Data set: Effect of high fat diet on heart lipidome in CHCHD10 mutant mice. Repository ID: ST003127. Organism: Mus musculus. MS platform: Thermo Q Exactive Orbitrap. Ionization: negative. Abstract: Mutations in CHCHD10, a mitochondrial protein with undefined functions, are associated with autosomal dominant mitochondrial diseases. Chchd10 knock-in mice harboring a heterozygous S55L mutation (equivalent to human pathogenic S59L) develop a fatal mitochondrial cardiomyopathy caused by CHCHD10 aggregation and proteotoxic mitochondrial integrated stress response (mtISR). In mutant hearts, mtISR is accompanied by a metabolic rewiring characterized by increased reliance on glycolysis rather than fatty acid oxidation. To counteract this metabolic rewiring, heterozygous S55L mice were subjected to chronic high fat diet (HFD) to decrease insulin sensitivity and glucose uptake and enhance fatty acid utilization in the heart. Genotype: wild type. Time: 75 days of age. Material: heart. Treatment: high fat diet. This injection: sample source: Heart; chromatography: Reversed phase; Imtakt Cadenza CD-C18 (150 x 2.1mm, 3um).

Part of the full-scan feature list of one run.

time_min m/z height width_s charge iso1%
23.03 1550.9069 4.2e4 15 - -
23.03 874.8682 4.0e4 8 - -
23.03 747.5170 3.9e4 11 - -
23.05 725.9959 1.6e5 11 2 44
23.05 739.0039 1.3e5 7 2 50
23.05 1453.1497 1.1e5 13 - -
23.05 369.5051 4.0e4 11 - -
23.07 750.5453 6.2e4 9 - -
23.07 831.6613 5.3e4 5 - -
23.07 805.5794 4.1e4 9 - -
23.09 794.6222 3.1e5 18 1 71
23.09 793.6158 6.3e4 5 - -
23.09 1413.9852 4.0e4 17 1 98
23.09 367.2642 3.8e4 17 - -
23.09 754.6931 3.8e4 12 - -
23.09 710.6670 3.6e4 8 - -
23.11 1466.0038 3.7e5 5 1 101
23.11 379.2692 3.5e5 281 - -
23.11 722.6673 1.4e5 8 1 47
23.11 1440.0052 1.4e5 39 1 89
23.11 1530.0335 1.3e5 22 1 60
23.11 1510.0140 1.0e5 12 1 74
23.13 1242.9046 9.5e4 11 1 106
23.13 680.6564 8.8e4 7 1 38
23.13 959.9379 4.8e4 8 1 61
23.13 784.7040 3.7e4 9 - -
23.15 1100.8267 2.1e5 11 1 62
23.15 1537.9677 5.0e4 13 1 48
23.17 1409.9832 2.6e5 20 1 84
23.17 1492.0290 1.2e5 11 1 107
23.17 843.8543 1.2e5 12 1 70
23.17 380.2721 8.2e4 80 - -
23.17 847.6615 5.9e4 8 1 60
23.17 794.7239 4.0e4 7 - -
23.19 1390.0515 4.7e4 9 1 93
23.19 1375.9635 4.0e4 11 1 61
23.19 1562.9841 3.8e4 38 1 89
23.19 1567.9718 3.7e4 21 - -
23.19 271.2283 3.6e4 135 - -
23.21 920.7714 5.2e4 8 1 72
23.25 1076.8274 9.7e4 11 1 59
23.25 724.6830 8.0e4 8 1 40
23.27 1507.0444 4.8e5 12 1 45
23.27 768.7096 8.6e4 11 1 62
23.27 377.2734 6.8e4 169 - -
23.27 785.7009 3.8e4 12 1 45
23.29 766.5401 3.5e5 6 1 55
23.29 1226.9104 3.2e5 7 1 84
23.29 1462.0136 2.6e5 23 1 78
23.29 791.5438 2.3e5 6 - -
23.29 854.5928 1.9e5 7 1 55
23.29 774.5451 1.7e5 7 1 52
23.29 1512.0327 1.7e5 11 1 89
23.29 830.5932 1.5e5 6 - -
23.29 885.5512 1.5e5 6 1 46
23.29 878.5930 1.3e5 6 1 70
23.29 804.5765 1.1e5 7 1 36
23.29 832.6078 1.0e5 6 1 51
23.29 850.5602 1.0e5 5 1 60
23.29 1442.0146 9.9e4 12 1 80
23.29 762.5084 8.6e4 5 1 47
23.29 788.5223 8.3e4 7 - -
23.29 750.5455 8.0e4 7 1 50
23.29 1469.0324 7.9e4 11 1 32
23.29 802.5602 7.8e4 5 1 38
23.29 764.5245 7.8e4 6 - -
23.29 747.5177 7.6e4 6 1 67
23.29 826.5621 6.9e4 5 1 45
23.29 852.5755 6.2e4 5 - -
23.29 742.5401 5.1e4 15 1 56
23.29 915.9126 4.7e4 10 1 74
23.29 828.5762 4.6e4 7 - -
23.29 772.5284 4.5e4 13 - -
23.29 1114.8435 4.4e4 7 1 75
23.29 777.5630 4.3e4 6 - -
23.29 846.7570 4.0e4 14 1 62
23.29 773.5333 3.8e4 10 - -
23.29 1532.0506 3.7e4 20 - -
23.31 1052.8285 6.9e4 12 1 68
23.31 1065.9951 4.1e4 54 - -
23.31 1103.8453 3.8e4 13 - -
23.31 341.0043 3.7e4 92 - -
23.31 570.9023 3.6e4 43 - -
23.33 601.8964 5.4e4 52 - -
23.35 881.4777 9.0e4 8 1 45
23.35 1415.9967 4.0e4 11 1 123
23.35 1495.0421 3.5e4 16 - -
23.37 1438.0153 2.8e5 20 1 72
23.37 231.9319 2.4e5 129 - -
23.37 634.8822 1.9e5 46 1 43
23.37 265.1482 1.3e5 80 - -
23.37 633.8862 8.6e4 44 - -
23.37 313.1653 4.9e4 255 - -
23.37 600.8973 4.7e4 43 - -
23.37 341.1963 3.8e4 161 - -
23.37 390.8708 3.5e4 55 - -
23.39 326.1882 1.7e5 281 - -
23.39 602.8924 9.5e4 49 1 44
23.39 632.8871 8.0e4 48 - -
23.41 1465.0376 1.2e5 11 - -
